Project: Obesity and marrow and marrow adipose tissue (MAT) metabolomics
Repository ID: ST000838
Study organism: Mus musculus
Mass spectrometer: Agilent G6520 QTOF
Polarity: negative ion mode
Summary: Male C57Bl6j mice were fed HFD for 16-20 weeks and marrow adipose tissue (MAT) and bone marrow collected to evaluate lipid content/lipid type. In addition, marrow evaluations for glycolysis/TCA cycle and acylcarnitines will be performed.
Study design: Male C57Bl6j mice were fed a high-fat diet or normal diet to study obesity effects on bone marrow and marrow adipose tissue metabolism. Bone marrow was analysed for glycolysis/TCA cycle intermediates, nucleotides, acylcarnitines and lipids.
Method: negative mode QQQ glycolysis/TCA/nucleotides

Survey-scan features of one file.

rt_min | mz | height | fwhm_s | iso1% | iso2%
5.41 | 842.423 | 1.9e3 | 9 | - | -
5.41 | 588.610 | 1.9e3 | 6 | - | -
5.43 | 827.408 | 3.4e3 | 21 | - | -
5.43 | 1010.293 | 2.3e3 | 88 | - | -
5.43 | 272.879 | 2.2e3 | 28 | - | -
5.43 | 342.844 | 2.0e3 | 45 | - | -
5.43 | 1006.303 | 1.7e3 | 15 | - | -
5.43 | 925.893 | 1.6e3 | 68 | - | -
5.43 | 828.429 | 1.6e3 | 19 | - | -
5.46 | 484.669 | 4.1e3 | 86 | - | -
5.46 | 1172.179 | 2.5e3 | 64 | - | -
5.48 | 248.838 | 5.9e3 | 92 | - | -
5.48 | 1171.221 | 1.7e3 | 16 | - | -
5.48 | 722.521 | 1.7e3 | 25 | - | -
5.48 | 1013.831 | 1.6e3 | 67 | - | -
5.48 | 1111.282 | 1.6e3 | 22 | - | -
5.48 | 731.549 | 1.6e3 | 15 | - | -
5.50 | 848.411 | 2.4e3 | 29 | - | -
5.50 | 612.598 | 1.8e3 | 6 | - | -
5.50 | 770.470 | 1.8e3 | 20 | - | -
5.51 | 600.590 | 4.7e3 | 73 | - | -
5.51 | 708.509 | 1.8e3 | 13 | - | -
5.53 | 320.861 | 3.2e3 | 135 | - | -
5.53 | 614.566 | 2.6e3 | 12 | - | -
5.53 | 1054.278 | 2.0e3 | 31 | - | -
5.53 | 706.518 | 1.9e3 | 23 | - | -
5.53 | 1073.786 | 1.8e3 | 51 | - | -
5.56 | 590.586 | 3.1e3 | 10 | - | -
5.56 | 869.928 | 1.7e3 | 53 | - | -
5.60 | 878.399 | 2.0e3 | 11 | - | -
5.61 | 879.372 | 3.0e3 | 9 | - | -
5.61 | 614.573 | 2.5e3 | 16 | - | -
5.61 | 821.490 | 2.4e3 | 12 | - | -
5.61 | 868.930 | 1.8e3 | 74 | - | -
5.61 | 176.012 | 1.8e3 | 9 | - | -
5.61 | 995.334 | 1.7e3 | 17 | - | -
5.63 | 772.471 | 2.0e3 | 35 | - | -
5.63 | 956.869 | 1.7e3 | 29 | - | -
5.63 | 902.520 | 1.7e3 | 22 | - | -
5.63 | 320.945 | 1.7e3 | 16 | - | -
5.65 | 181.966 | 4.9e3 | 129 | - | -
5.65 | 129.048 | 4.0e3 | 60 | - | -
5.65 | 378.903 | 2.0e3 | 20 | - | -
5.66 | 887.453 | 2.2e3 | 55 | - | -
5.66 | 610.731 | 1.8e3 | 36 | - | -
5.66 | 1145.523 | 1.6e3 | 22 | - | -
5.68 | 647.623 | 2.2e3 | 10 | - | -
5.68 | 1104.876 | 1.9e3 | 27 | - | -
5.70 | 263.104 | 2.3e3 | 19 | - | -
5.71 | 588.578 | 2.4e3 | 8 | - | -
5.71 | 733.546 | 1.9e3 | 18 | - | -
5.71 | 819.495 | 1.7e3 | 7 | - | -
5.73 | 274.793 | 2.2e3 | 44 | - | -
5.73 | 705.585 | 1.8e3 | 63 | - | -
5.75 | 378.895 | 2.0e3 | 75 | - | -
5.75 | 288.984 | 1.8e3 | 28 | - | -
5.76 | 494.814 | 2.4e3 | 41 | - | -
5.76 | 592.583 | 2.1e3 | 23 | - | -
5.76 | 1112.233 | 1.7e3 | 7 | - | -
5.78 | 995.345 | 1.9e3 | 17 | - | -
5.78 | 728.633 | 1.6e3 | 7 | - | -
5.80 | 733.476 | 2.7e3 | 49 | - | -
5.80 | 183.964 | 2.2e3 | 81 | - | -
5.80 | 839.948 | 2.1e3 | 66 | - | -
5.80 | 588.591 | 1.9e3 | 10 | - | -
5.80 | 378.819 | 1.8e3 | 104 | - | -
5.81 | 896.915 | 1.7e3 | 44 | - | -
5.83 | 498.720 | 1.9e3 | 11 | - | -
5.83 | 119.039 | 1.8e3 | 60 | - | -
5.83 | 728.642 | 1.8e3 | 11 | - | -
5.83 | 927.887 | 1.6e3 | 66 | - | -
5.85 | 883.454 | 5.0e3 | 76 | - | -
5.85 | 840.947 | 1.9e3 | 52 | - | -
5.85 | 782.465 | 1.6e3 | 9 | - | -
5.88 | 1043.806 | 1.6e3 | 45 | - | -
5.90 | 885.453 | 3.9e3 | 81 | - | -
5.91 | 926.889 | 1.7e3 | 66 | - | -
5.91 | 1111.285 | 1.7e3 | 12 | - | -
5.91 | 837.956 | 1.6e3 | 65 | - | -
5.93 | 382.811 | 2.3e3 | 82 | - | -
5.93 | 693.054 | 1.7e3 | 41 | - | -
5.93 | 723.033 | 1.6e3 | 61 | - | -
5.95 | 270.975 | 4.6e3 | 153 | - | -
5.95 | 355.844 | 1.8e3 | 75 | - | -
5.96 | 881.457 | 4.9e3 | 78 | - | -
5.98 | 647.625 | 2.6e3 | 20 | - | -
5.98 | 975.298 | 1.9e3 | 47 | - | -
5.98 | 589.672 | 1.7e3 | 82 | - | -
5.98 | 896.910 | 1.7e3 | 29 | - | -
5.98 | 288.987 | 1.7e3 | 40 | - | -
5.98 | 415.800 | 1.7e3 | 66 | - | -
5.98 | 531.719 | 1.6e3 | 52 | - | -
5.99 | 848.412 | 2.5e3 | 12 | 77 | -
5.99 | 820.443 | 2.2e3 | 9 | - | -
5.99 | 651.622 | 2.0e3 | 68 | - | -
5.99 | 907.410 | 1.7e3 | 12 | - | -
6.01 | 848.403 | 2.7e3 | 24 | 71 | -
6.01 | 964.322 | 2.3e3 | 96 | - | -
6.01 | 262.901 | 1.7e3 | 62 | - | -
6.01 | 1014.827 | 1.7e3 | 66 | - | -
